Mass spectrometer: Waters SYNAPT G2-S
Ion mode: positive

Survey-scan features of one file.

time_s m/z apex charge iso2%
1125 179.1182 3.1e2 - -
1125 665.4642 3.1e2 - -
1128 430.0900 6.6e2 - -
1128 349.1818 3.5e2 - -
1128 149.0822 2.8e2 - -
1128 832.6855 2.6e2 - -
1133 346.3097 9.6e2 - -
1133 193.1450 7.7e2 - -
1133 810.7485 6.6e2 - -
1133 499.1491 4.4e2 - -
1133 319.2839 3.4e2 - -
1133 347.1795 3.0e2 - -
1133 475.0013 2.8e2 - -
1136 710.2041 1.0e3 - -
1136 693.1767 8.3e2 - -
1136 835.7523 6.3e2 - -
1136 631.1083 5.1e2 - -
1136 782.1444 5.0e2 - -
1136 788.6050 4.9e2 - -
1136 151.0969 4.8e2 - -
1136 297.2182 4.6e2 - -
1136 549.4849 3.5e2 - -
1136 236.1644 3.5e2 - -
1136 373.2183 3.4e2 - -
1136 489.0590 3.2e2 - -
1136 502.3749 2.9e2 - -
1136 401.2370 2.3e2 - -
1141 764.2083 8.9e2 - -
1141 822.7598 6.6e2 - -
1141 823.7545 6.5e2 - -
1141 355.2163 4.5e2 - -
1141 371.1042 4.2e2 - -
1141 526.4297 4.1e2 - -
1141 238.1802 4.1e2 - -
1141 768.7095 3.5e2 - -
1141 601.5183 3.4e2 - -
1141 584.4730 3.1e2 - -
1145 139.1232 9.0e2 - -
1145 836.7552 6.0e2 - -
1145 608.3826 5.3e2 - -
1145 664.4443 5.1e2 - -
1145 211.1799 4.7e2 - -
1145 811.7544 4.5e2 - -
1145 376.3561 3.8e2 - -
1145 181.1581 3.7e2 - -
1145 575.5032 3.5e2 - -
1145 482.4046 3.2e2 - -
1148 782.1535 4.8e2 - -
1148 349.3289 4.3e2 - -
1148 173.0803 3.9e2 - -
1148 750.5204 3.6e2 - -
1148 101.0598 3.5e2 - -
1148 135.0804 2.6e2 - -
1153 210.1570 6.3e2 - -
1153 289.1417 5.9e2 - -
1153 476.3054 5.6e2 - -
1153 270.3161 3.8e2 - -
1153 424.3602 3.0e2 - -
1153 540.1586 2.3e2 - -
1156 219.1875 1.2e3 - -
1156 184.1809 5.8e2 - -
1156 834.7451 4.9e2 - -
1156 250.1913 4.6e2 - -
1156 309.1919 4.6e2 - -
1156 441.3190 3.8e2 - -
1156 220.1701 3.3e2 - -
1156 567.3282 3.2e2 - -
1161 214.2537 8.9e2 - -
1161 689.2048 8.6e2 - -
1161 182.1906 8.3e2 - -
1161 753.2371 5.5e2 - -
1161 665.4547 4.4e2 - -
1161 831.6792 3.6e2 - -
1161 395.1676 3.5e2 - -
1161 164.1064 2.9e2 - -
1165 153.1388 7.5e2 - -
1165 837.7632 7.1e2 - -
1165 763.2276 6.8e2 - -
1165 170.1645 5.7e2 - -
1165 407.3356 5.5e2 - -
1165 118.0651 5.3e2 - -
1165 837.2491 5.1e2 - -
1165 701.4050 3.1e2 - -
1165 461.1952 2.9e2 - -
1165 134.0695 2.8e2 - -
1170 710.2113 7.1e2 - -
1170 380.2960 6.3e2 - -
1170 652.4076 6.0e2 - -
1170 585.2837 4.5e2 - -
1170 523.5975 3.6e2 - -
1170 154.1229 3.3e2 - -
1170 320.7160 3.3e2 - -
1173 727.2216 1.1e3 - -
1173 796.7252 6.5e2 - -
1173 280.1902 6.1e2 - -
1173 237.0799 4.7e2 - -
1173 825.7610 4.4e2 - -
1173 740.4624 3.9e2 - -
1173 274.1705 3.9e2 - -
1173 166.1085 3.7e2 - -
1173 285.2897 3.3e2 - -
1173 680.4788 3.0e2 - -
1177 838.2356 5.2e2 - -
1177 600.4668 5.0e2 - -
1177 239.1754 4.3e2 - -
1177 787.6037 4.0e2 - -
1177 596.5088 2.4e2 - -
1177 109.1015 2.2e2 - -
1181 706.1322 1.2e3 - -
1181 824.7727 6.7e2 - -
1181 312.3617 5.0e2 - -
1181 797.7429 4.5e2 - -
1181 210.1740 3.5e2 - -
1181 372.0637 3.1e2 - -
1185 781.1572 6.1e2 - -
1185 170.1355 5.8e2 - -
1185 723.5029 5.3e2 - -
1185 309.2212 4.9e2 - -
1185 311.2040 4.4e2 - -
1185 283.2622 3.7e2 - -
1185 402.4088 3.3e2 - -
1185 784.4897 3.2e2 - -
1185 789.6158 3.2e2 - -
1185 750.5083 2.8e2 - -
1185 423.2194 2.4e2 - -
1190 476.3074 5.9e2 - -
1190 218.1079 5.2e2 - -
1190 374.3414 4.8e2 - -
1190 298.3472 4.0e2 - -
1190 457.2700 3.5e2 - -
1190 537.4836 3.1e2 - -
1190 821.7315 3.1e2 - -
1190 527.2438 2.9e2 - -
1190 379.1943 2.6e2 - -
1190 633.1093 2.5e2 - -
1193 388.2542 4.5e2 - -
1193 806.7239 3.7e2 - -
1193 605.3954 3.7e2 - -
1193 815.6457 3.6e2 - -
1193 125.0592 2.7e2 - -
1193 460.4752 2.1e2 - -
1198 689.1932 9.9e2 1 -
1198 459.2798 4.9e2 - -
1198 584.4690 3.2e2 - -
1198 669.2062 2.8e2 - -
1201 848.7750 5.7e2 - -
1201 849.7621 5.6e2 - -
1201 313.3178 4.3e2 - -
1201 151.1231 4.0e2 - -
1201 644.4876 3.7e2 - -
1201 431.0853 3.7e2 - -
1201 577.5126 2.9e2 - -
1201 311.2687 2.6e2 - -
1205 728.2168 5.2e2 - -
1205 252.1694 4.9e2 - -
1205 603.5297 4.3e2 - -
1205 363.3059 4.1e2 - -
1210 836.2211 1.1e3 - -
1210 585.2901 2.7e2 - -
1213 614.1707 5.4e2 - -
1213 825.7717 3.7e2 - -
1213 600.4589 3.1e2 - -
1213 496.4172 2.9e2 - -
1213 570.5928 2.9e2 - -
1213 611.3596 2.8e2 - -
1218 371.2228 5.4e2 - -
1218 129.1023 5.1e2 - -
1218 315.1770 5.0e2 - -
1218 432.2772 4.9e2 - -
1218 104.1070 3.9e2 - -
1218 241.2368 3.9e2 - -
1218 519.1313 3.6e2 - -
1218 164.1076 3.2e2 - -
1218 166.1077 2.8e2 - -
1218 527.2447 2.4e2 - -
1221 804.2406 1.4e3 - -
1221 711.2027 6.4e2 - -
1221 211.1802 4.7e2 - -
1221 822.7342 3.6e2 - -
1221 401.2633 3.0e2 - -
1221 672.5263 2.7e2 - -
1221 752.6397 2.1e2 - -
1226 371.2325 4.1e2 - -
1226 824.7604 3.9e2 - -
1226 184.1813 3.3e2 - -
1226 701.4175 2.5e2 - -
1230 707.1351 7.5e2 - -
1230 175.1451 3.5e2 - -
1230 652.4048 3.3e2 - -
1230 220.1697 3.0e2 - -
1230 109.1011 2.8e2 - -
1233 710.2091 5.1e2 - -
1233 246.1275 3.2e2 - -
1233 366.2912 2.4e2 - -
1238 541.2621 6.1e2 - -
1238 439.1899 4.2e2 - -
1238 788.6127 3.9e2 - -
1238 366.1620 3.7e2 - -
1238 307.2022 3.6e2 - -
1238 340.3931 3.3e2 - -
